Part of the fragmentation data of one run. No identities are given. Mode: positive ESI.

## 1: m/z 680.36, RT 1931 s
ProductMz,intensity
662.4490,100
661.3759,96
663.4417,77
184.0801,70
619.1395,32
623.3970,29
567.3041,24
643.8967,21
468.5491,18
606.4464,18
642.7549,18
635.6969,17
636.7917,16
621.2759,15
648.2349,15
633.6691,14
593.5157,14
620.2722,14
614.3643,13
605.2623,11
578.5596,11
469.2750,10
652.4439,10
617.2597,9
647.1217,9
451.1222,9
544.7307,9
483.3179,8

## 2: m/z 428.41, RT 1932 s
ProductMz,intensity
144.0041,100
341.1518,55
384.3651,38
200.1079,15
162.0660,8
145.0493,5
358.8736,5

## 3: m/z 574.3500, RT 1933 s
ProductMz,intensity
556.9733,100
539.2982,45
331.1650,42
428.3459,14
446.3488,12
346.2933,10
364.2183,9
556.0981,7
313.3144,7
336.2192,4
236.2246,3
429.5150,3

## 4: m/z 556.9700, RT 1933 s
ProductMz,intensity
331.2233,100
313.2189,66
539.3318,57
428.3433,30
346.1693,16
446.4948,12
447.4207,11
429.2913,9
347.1462,5
236.1898,4
217.8987,3

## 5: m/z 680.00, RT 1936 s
ProductMz,intensity
661.3289,100
184.0201,72
662.4088,24
623.3433,19
663.4647,16
619.0173,15
632.3541,15
648.2795,13
635.2734,12
660.2327,11
633.3480,10
618.0128,10
643.8129,10
621.5366,9
468.5273,8
574.4965,8
644.6344,8
634.2972,8
671.4123,8
651.4143,7
581.2034,7
670.3409,7
590.7747,6
465.2775,6
443.1790,6
467.3886,6
399.6881,6
620.8510,6

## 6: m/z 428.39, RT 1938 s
ProductMz,intensity
144.0098,100
341.1190,89
384.3808,39
200.1685,18
358.7437,8
162.0375,7
385.4451,4
218.1708,3

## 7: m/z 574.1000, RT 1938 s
ProductMz,intensity
557.0674,100
331.1744,67
539.2980,57
556.4171,28
446.3474,11
428.3698,10
364.3171,10
313.3299,10
346.3048,8
429.4588,4

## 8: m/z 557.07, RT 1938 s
ProductMz,intensity
331.1400,100
313.3223,66
539.3762,32
446.4949,8
428.4026,6
346.3060,6

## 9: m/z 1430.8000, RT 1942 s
ProductMz,intensity
1401.4768,100
1387.4629,54
1384.4517,52
1380.4719,39
1399.6388,38
1375.6729,37
1410.6416,34
1418.5063,34
1251.6356,31
1412.5170,31
1411.4550,29
1337.1420,27
1287.6382,26
1396.6226,24
1405.7822,24
1272.4479,20
1397.6766,19
1150.6174,19
1413.5841,18
1369.7949,17
1329.9568,17
1408.0336,17
1280.7455,17
1398.5808,17
1286.1774,17
1254.8203,15
1409.0026,15
1218.4774,15

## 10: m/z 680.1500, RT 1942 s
ProductMz,intensity
661.4901,100
662.4494,51
184.0236,44
660.7679,26
623.5190,26
593.5467,18
618.7794,17
594.8480,16
642.5890,13
644.0340,12
621.1614,12
512.3710,11
607.6248,11
643.3668,11
622.1618,10
644.8239,10
666.9586,10
652.4792,10
567.2747,9
663.2797,9
635.1317,9
624.3939,9
566.2374,8
620.3406,8
467.2747,8
651.3908,8
563.1002,8
485.0362,8

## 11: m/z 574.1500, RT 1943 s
ProductMz,intensity
556.9026,100
331.1277,65
539.3719,63
556.2817,20
313.3510,9
446.4135,6
428.5008,4
346.3532,3

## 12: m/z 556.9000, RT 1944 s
ProductMz,intensity
331.0891,100
313.3416,81
539.3312,47
346.3327,18
428.3882,13
446.4412,8
538.3762,4

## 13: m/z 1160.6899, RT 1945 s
ProductMz,intensity
1142.7502,100
1141.8652,68
1136.7327,60
1125.2064,48
1115.6873,41
1143.5577,37
1131.5829,34
1021.0007,32
1123.7820,32
1124.5061,30
1116.7832,28
1137.7734,26
601.3700,26
1141.1576,23
1135.4456,21
1139.1619,21
1114.9315,21
1104.6425,20
1129.5109,19
1039.5288,19
852.5134,18
834.3759,17
1128.3186,16
965.2118,16
837.4225,16
1127.3405,16
1100.4860,15
1017.9082,15

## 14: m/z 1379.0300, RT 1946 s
ProductMz,intensity
1317.2920,100
1336.2661,99
1153.8835,55
1350.0759,55
1342.4463,54
1265.0999,46
1328.4666,44
1360.6562,43
1018.9908,37
1358.6626,36
1318.2808,33
1341.3569,24
1359.7363,24
1334.3568,24
1353.0306,23
1299.9030,22
1296.7065,22
1099.1956,21
1272.7734,21
1325.0178,19
1343.4822,18
1278.7148,18
1242.2585,17
1180.3066,17
1282.3135,16
1339.7908,16
1330.2032,16
1147.9011,16

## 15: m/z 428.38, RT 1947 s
ProductMz,intensity
144.0206,100
341.1331,65
384.3512,36
200.0245,19
162.1221,8
385.3423,5
144.9727,5
342.2701,4
358.7732,4
218.1868,3

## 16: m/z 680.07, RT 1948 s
ProductMz,intensity
661.3997,100
662.4884,73
183.9427,61
660.5854,38
643.0020,23
593.4089,22
623.3082,21
643.9847,20
621.4545,19
594.3304,18
505.1910,16
663.5330,15
605.4288,14
591.8795,13
619.2626,13
637.6859,13
647.7404,12
636.7983,12
620.7171,11
552.3625,11
624.2784,11
648.8275,11
551.2839,10
595.2935,10
650.9461,10
579.4348,10
633.1021,10
433.3641,10

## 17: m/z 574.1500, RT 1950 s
ProductMz,intensity
556.8456,100
331.1437,55
539.3040,50
313.3069,7
428.4676,3
346.2626,3

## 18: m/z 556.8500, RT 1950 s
ProductMz,intensity
313.3278,100
331.3156,95
539.3392,56
428.2693,19
537.3665,14
538.3504,12
346.3446,8
446.5159,6
497.1384,6
520.3190,4
495.2478,3
525.3082,3

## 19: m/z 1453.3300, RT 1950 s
ProductMz,intensity
1414.0940,100
1378.6951,99
1393.4304,76
1416.8182,64
1352.4867,62
1371.5688,61
1434.4464,58
1394.5140,55
1415.2219,51
1367.8690,47
1422.5944,44
1409.9907,43
1435.5309,41
1363.3523,41
1384.9165,37
1398.0280,36
1346.8030,30
1190.8694,30
1418.7487,30
1132.5786,29
1408.9476,29
1299.7906,28
1405.8920,28
1433.5638,26
1257.9939,26
1170.6873,25
1322.0654,24
1374.9495,24

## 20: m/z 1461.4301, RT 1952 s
ProductMz,intensity
1437.3652,100
1431.4106,67
1418.7670,61
1400.5297,24
1441.8995,23
1427.2086,22
1422.8022,21
1406.4563,17
1421.5306,16
1345.4036,15
1425.5970,15
1440.7133,15
1424.7184,13
1407.1063,13
1220.9972,13
1332.6440,13
1230.5240,12
1379.7587,11
1297.8800,11
1315.3534,11
752.1149,11
1314.1370,11
1402.5240,10
1411.8959,10
1295.0706,9
1338.5044,9
1399.2181,9
1423.7506,9

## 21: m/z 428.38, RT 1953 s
ProductMz,intensity
341.1590,100
144.0198,63
384.3658,23
358.8155,11
200.0575,11
162.0910,6

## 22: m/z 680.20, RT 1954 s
ProductMz,intensity
662.3613,100
661.3735,87
183.9638,37
663.4676,34
643.1247,25
594.4094,21
622.4301,21
623.2903,20
643.9368,19
620.3543,18
660.3254,18
619.4120,17
648.2978,17
634.2596,16
633.0635,16
649.3386,15
624.4344,15
604.3090,15
621.3571,14
547.7649,14
485.2275,13
581.5599,13
565.5704,12
507.5188,12
538.4346,10
467.2019,10
665.6019,9
605.3976,9

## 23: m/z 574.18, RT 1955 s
ProductMz,intensity
556.8785,100
331.1242,46
539.2675,41
555.3879,8
428.4252,8
346.2044,7
313.3212,6
538.3853,5
446.4007,5
364.2231,5
556.0999,4
447.3935,3

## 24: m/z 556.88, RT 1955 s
ProductMz,intensity
331.0939,100
539.3644,54
312.8089,31
537.3035,30
329.0967,18
538.3389,17
428.4095,16
346.2147,12
446.4155,12
287.2252,5
519.5545,4
498.5147,4
241.1615,3
527.6599,3

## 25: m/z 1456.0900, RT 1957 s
ProductMz,intensity
1406.3715,100
1360.9957,22
1437.0898,22
1419.5397,21
1435.9047,17
1394.4662,17
1405.3708,15
1438.1354,14
1422.7721,14
1384.9924,14
1408.8478,12
1368.1400,10
1348.3164,10
1339.7568,10
1421.9073,10
1366.7345,10
1376.7135,9
1424.9226,9
1375.0698,8
1397.4178,8
1413.1831,8
1337.8257,8
1377.6960,8
1067.6685,7
1417.4869,7
1439.8707,7
637.2195,7
1420.7209,7

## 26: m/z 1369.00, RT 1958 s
ProductMz,intensity
1322.0033,100
1309.1598,83
1296.2759,65
1325.7412,60
1350.6699,48
1334.0602,48
1335.5870,44
1349.7644,40
1307.9592,36
1334.7449,33
1341.1239,32
1008.2617,32
1347.5439,31
1337.4048,27
705.1236,26
1331.8303,26
1090.8524,26
1320.8901,24
1343.3019,23
1348.2468,22
1306.8250,21
1299.1171,20
1162.5701,19
1172.4694,19
1346.5588,19
676.3022,19
1330.6135,18
1288.4324,18

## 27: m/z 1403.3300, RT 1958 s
ProductMz,intensity
1347.9004,100
1336.8574,36
1366.1554,22
1358.7668,18
1383.9285,18
1343.4778,17
1385.9066,15
1341.3998,15
1337.9082,14
1354.1956,14
1352.1133,14
1376.8059,14
1368.4211,13
1351.0005,12
1290.3848,12
1367.4692,12
1005.2823,12
1318.8744,11
1386.6027,10
1208.2769,10
1325.7246,9
1389.5492,9
1360.2622,9
1385.0215,9
1369.5369,9
1104.0026,8
1267.2140,8
1378.5237,8

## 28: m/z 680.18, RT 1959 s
ProductMz,intensity
661.4073,100
643.2900,55
662.4244,54
619.2178,40
660.7302,32
623.2053,28
184.0437,21
678.4926,19
663.2318,18
621.3768,17
620.3546,16
624.1273,15
605.6431,14
567.2531,14
637.2465,13
635.4745,12
649.1558,11
594.3554,11
628.1216,11
644.5522,11
648.2644,10
593.3326,10
602.7421,10
650.6754,9
467.2529,9
591.6342,8
251.7844,8
559.4058,8

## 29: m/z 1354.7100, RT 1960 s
ProductMz,intensity
1298.6927,100
1305.2286,94
1218.4631,89
1336.0754,75
1322.6545,59
1324.0470,57
1330.9426,47
1208.6365,46
1316.1609,36
1320.2439,32
1336.8682,31
1046.8035,30
1317.5679,30
1215.9714,29
1090.6998,28
1082.3645,25
1248.9706,24
1334.9115,23
1138.1124,23
1295.0144,23
1289.8655,22
1176.8215,22
1101.8440,21
1325.3237,21
1231.6638,21
1283.9977,20
1127.1104,20
918.0853,19

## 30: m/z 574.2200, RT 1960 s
ProductMz,intensity
556.8194,100
539.3747,52
331.0819,52
555.5087,12
538.3000,8
313.2923,6
446.4130,5
428.3126,5
346.2484,4
364.2854,3

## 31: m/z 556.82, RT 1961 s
ProductMz,intensity
537.3901,100
313.3123,67
331.3229,60
538.3825,55
330.3699,50
539.3497,42
329.2662,26
287.0406,17
346.3010,15
311.0873,14
429.4129,13
500.1254,11
428.2068,9
509.3801,9
519.3530,8
238.1991,8
446.6865,8
442.4021,7
456.4396,7
398.0997,6
255.2801,5
527.6545,5
236.0616,5
521.0416,4
493.3301,4
534.3165,4
347.2879,4
320.3087,3

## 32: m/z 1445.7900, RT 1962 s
ProductMz,intensity
1419.2769,100
1335.9143,78
1386.9437,66
1425.7245,43
1427.2500,37
1400.0248,37
1251.6857,28
1394.5636,26
1381.4979,26
1377.8788,25
1350.6284,24
1398.6499,24
1178.9614,23
1395.5841,23
1393.6390,22
1420.6289,21
1411.6035,21
1397.0319,20
1408.8898,19
1279.7932,18
1385.7726,18
1330.2126,18
1380.3661,17
1382.1288,16
1428.1469,16
1414.3060,15
1410.8939,14
1192.7096,13

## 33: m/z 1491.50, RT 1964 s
ProductMz,intensity
1456.7233,100
1455.5293,66
1417.2255,54
1450.9414,44
1468.0504,38
1471.3058,34
1407.6378,31
1489.9103,31
1473.6382,19
1282.8832,18
1453.3936,15
1436.8010,15
1311.1188,14
1427.8966,14
1462.2418,14
1447.5199,14
1466.2566,13
1439.2604,13
1065.1650,12
1215.9246,12
858.1595,12
1424.0715,12
1460.4684,12
1369.8130,11
1390.6505,11
1442.8796,10
1454.8058,10
914.6172,10

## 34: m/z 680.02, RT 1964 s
ProductMz,intensity
661.4317,100
662.4185,38
623.4794,35
622.8220,31
619.3289,24
642.9539,23
183.9516,22
618.4657,17
663.1990,17
632.9810,16
643.8410,14
620.1744,14
660.2863,13
549.3283,12
280.3351,12
605.5676,12
621.2856,12
633.8844,11
669.7928,11
624.4819,10
593.4048,10
606.3950,10
324.8010,9
555.8666,9
617.1796,9
484.9474,8
568.3591,8
647.4338,8

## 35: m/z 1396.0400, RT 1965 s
ProductMz,intensity
1377.5369,100
1376.3510,84
1352.9133,73
1362.3857,51
1365.4739,51
1356.8701,48
1339.9355,43
1326.6689,43
1328.1917,42
1358.4412,41
1360.4365,39
1341.7264,34
1047.2781,31
1335.1960,30
1346.7432,29
1367.6321,29
1342.8899,27
1315.1260,27
1201.8395,26
1336.1439,24
1354.4689,23
1363.5422,22
1296.6050,22
1247.8231,22
1288.6504,21
1307.6667,20
1285.4432,20
1203.6821,19

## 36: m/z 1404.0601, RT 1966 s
ProductMz,intensity
1251.6270,100
1313.5662,89
1306.0051,86
1381.4441,67
1389.0400,64
1380.7104,58
1386.3910,56
1366.7977,52
1357.8605,45
1380.0515,45
1382.4586,44
1210.3569,43
1385.0768,42
1348.2887,42
1365.8092,41
948.2200,38
1121.9963,38
1344.2234,37
1271.8547,34
586.9731,33
1321.9950,32
1330.9358,31
1368.5497,31
1343.1555,30
1372.0908,29
1378.5547,28
986.7701,26
1298.3513,26

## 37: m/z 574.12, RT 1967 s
ProductMz,intensity
556.9136,100
539.3661,47
555.4743,46
331.2184,39
538.2425,39
556.2476,30
346.2244,12
330.4072,12
428.3138,11
446.4739,10
313.3438,8
364.1622,7
447.5278,5
270.9266,4
329.3381,4
345.1418,4
429.4402,3
312.3767,3
334.2609,3
236.2338,3

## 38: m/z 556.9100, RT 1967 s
ProductMz,intensity
537.4090,100
538.2675,54
330.2942,42
313.2478,39
329.3385,30
312.3187,25
331.3391,24
539.2975,21
311.1857,17
428.4466,12
287.2811,12
519.4940,9
220.1592,7
497.3088,6
527.3600,6
446.4031,5
495.7502,4
412.3959,4
288.0689,4
528.8101,4
346.2293,3
394.7971,3
477.5634,3

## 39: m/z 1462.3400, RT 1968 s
ProductMz,intensity
1427.1439,100
1418.6520,90
1417.0319,86
1399.8685,71
1431.6899,67
1376.5054,23
1412.8246,23
1436.7719,20
1381.8013,20
1428.9581,18
1408.9115,17
1430.7301,17
900.8676,17
1437.7511,16
1443.4767,16
1428.3549,15
1452.0416,15
1105.0020,15
1320.6185,15
1342.7284,15
1398.7443,14
821.5864,14
1442.3638,12
1397.2349,11
1285.9561,10
1424.5372,10
1425.2704,10
1415.8217,10

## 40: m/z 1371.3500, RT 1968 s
ProductMz,intensity
1334.5518,100
1331.2461,82
1351.3066,61
1305.2379,57
1324.7002,47
1337.3282,45
1347.5184,35
1302.2847,30
1354.1343,29
1353.2075,27
1344.4558,27
1266.5847,26
1342.9686,26
1310.5774,25
1311.7620,24
1285.7428,24
1321.9376,23
1325.8025,22
1320.5897,22
1339.6035,18
1119.7053,18
1340.7327,18
1341.6489,17
1315.1300,16
1319.3857,15
1333.6521,15
1346.2288,15
1357.6003,15

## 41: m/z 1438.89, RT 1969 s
ProductMz,intensity
1366.5723,100
1418.6704,100
1354.4722,82
1407.3400,77
1398.3916,56
1402.4915,52
1376.5447,47
1394.8793,45
1420.2046,45
1419.4219,44
1405.8840,43
1414.5846,42
1373.2327,37
1409.1582,35
1369.6252,35
1363.3677,34
1374.8837,33
1383.0320,31
1357.5874,31
1116.9325,28
1375.7891,26
1390.3894,26
1377.6753,26
1380.1162,24
1108.1514,23
1370.6198,21
1263.6494,20
1317.1187,20

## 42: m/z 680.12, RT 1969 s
ProductMz,intensity
661.3892,100
662.4296,32
663.5238,23
660.6553,16
277.1183,14
621.5161,13
620.4203,13
630.6711,12
633.2410,12
623.6039,12
643.0899,11
648.4754,11
647.7271,11
622.4548,10
295.7238,10
619.4540,9
184.0115,9
643.9730,8
634.3329,8
624.5417,8
636.3499,6
565.3438,6
652.5294,6
649.5320,6
530.5568,6
479.2051,6
469.0105,6
618.7230,6

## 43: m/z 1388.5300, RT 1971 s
ProductMz,intensity
1345.5012,100
1338.7207,83
1351.2461,76
1357.6470,70
1358.5239,60
1223.1569,58
1267.7098,55
1328.6953,53
1268.9589,52
1326.5999,46
1355.7629,45
1362.4706,45
1353.8118,45
1201.6902,45
1305.8870,44
1341.0767,42
1352.3021,40
1290.4753,40
1370.5468,39
1361.4551,39
1024.2660,38
1368.6226,38
1360.0453,37
1333.5869,35
1312.0654,35
1292.6946,34
1371.5317,34
1064.0732,34

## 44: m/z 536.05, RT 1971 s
ProductMz,intensity
518.9425,100
281.0714,74
503.0230,47
298.9479,7

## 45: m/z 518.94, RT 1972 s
ProductMz,intensity
281.0320,100
502.9773,51
298.7617,10
415.0850,4

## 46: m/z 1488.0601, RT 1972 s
ProductMz,intensity
1175.7004,100
1457.2668,79
1437.8258,63
1415.3524,49
1394.7294,41
935.4969,29
1467.7740,28
1468.6332,27
1369.2689,23
1441.6959,23
1450.9325,22
1150.1003,21
1136.5505,20
1459.3567,20
1396.4587,18
1470.0168,18
1430.2786,17
1453.8981,17
1330.6382,17
1444.1543,16
1300.6501,16
1448.8783,15
728.6744,14
1332.5598,13
1342.5309,13
1424.8282,13
1213.9723,13
1177.7584,13

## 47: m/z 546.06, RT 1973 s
ProductMz,intensity
528.8653,100
511.2674,67
303.1655,34
336.2960,21
318.2169,17
428.3765,13
527.2728,11
446.4050,5
236.1964,5
429.3903,4
513.1251,4
447.4401,4
527.9785,3
337.1903,3

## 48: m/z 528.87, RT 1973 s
ProductMz,intensity
303.2066,100
285.2910,78
511.3857,40
510.1935,28
428.4473,19
462.8558,10
491.1070,5
454.3182,5
384.2605,5
465.0754,4
224.9837,4
335.1663,4

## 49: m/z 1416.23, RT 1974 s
ProductMz,intensity
1368.4370,100
1380.7300,67
1388.9183,62
1350.6307,60
1287.5747,47
1373.7825,43
1383.3409,37
1378.7891,32
1369.2996,32
1381.8046,29
1370.1858,29
1396.8481,28
1389.7526,24
1399.2274,24
1277.5862,24
1263.3174,23
1356.4115,22
1372.6792,21
1234.2939,21
1396.0110,20
1367.2349,19
1355.3538,18
1386.7180,18
1364.3438,18
1183.1787,18
1379.6575,17
847.9145,17
1305.8184,16

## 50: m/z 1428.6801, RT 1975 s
ProductMz,intensity
1398.1931,100
1395.0256,70
1391.0551,38
1335.7566,26
1408.3065,23
1375.3560,19
1392.1058,19
1265.4612,17
1411.9430,17
1341.6992,17
1411.1776,16
1361.6204,16
1345.9761,16
1396.0366,15
1161.3064,14
1350.2930,13
1211.6666,12
1382.4552,12
1387.7900,11
1410.5575,11
1250.2106,11
1367.7220,10
689.3734,9
963.7953,9
1409.4891,8
1299.7637,8
1311.3711,8
796.6648,8

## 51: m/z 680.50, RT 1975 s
ProductMz,intensity
663.4174,100
661.5297,81
662.3993,63
643.7928,27
619.3556,24
623.5641,22
622.4064,16
620.3512,15
621.3735,14
671.3138,13
647.4039,12
660.7723,10
592.6477,10
580.0693,10
635.1540,10
564.6229,9
644.9583,9
640.9765,9
325.1562,9
634.2845,9
637.8653,8
531.4647,8
551.5457,8
251.7945,8
648.4490,8
595.3665,8
652.5605,8
507.5029,8

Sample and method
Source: Prochlorococcus marinus
Mass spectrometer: LTQ XL
Preparation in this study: Total lipid extract of culture; LTQ XL mass spectrometry, positive ion mode.
Method: LTQ XL, positive mode
Extract: total lipid extract
Strain: MIT 9215
Material: culture cells
Title: Prochlorococcus marinus str. MIT 9215 TLE positive mode
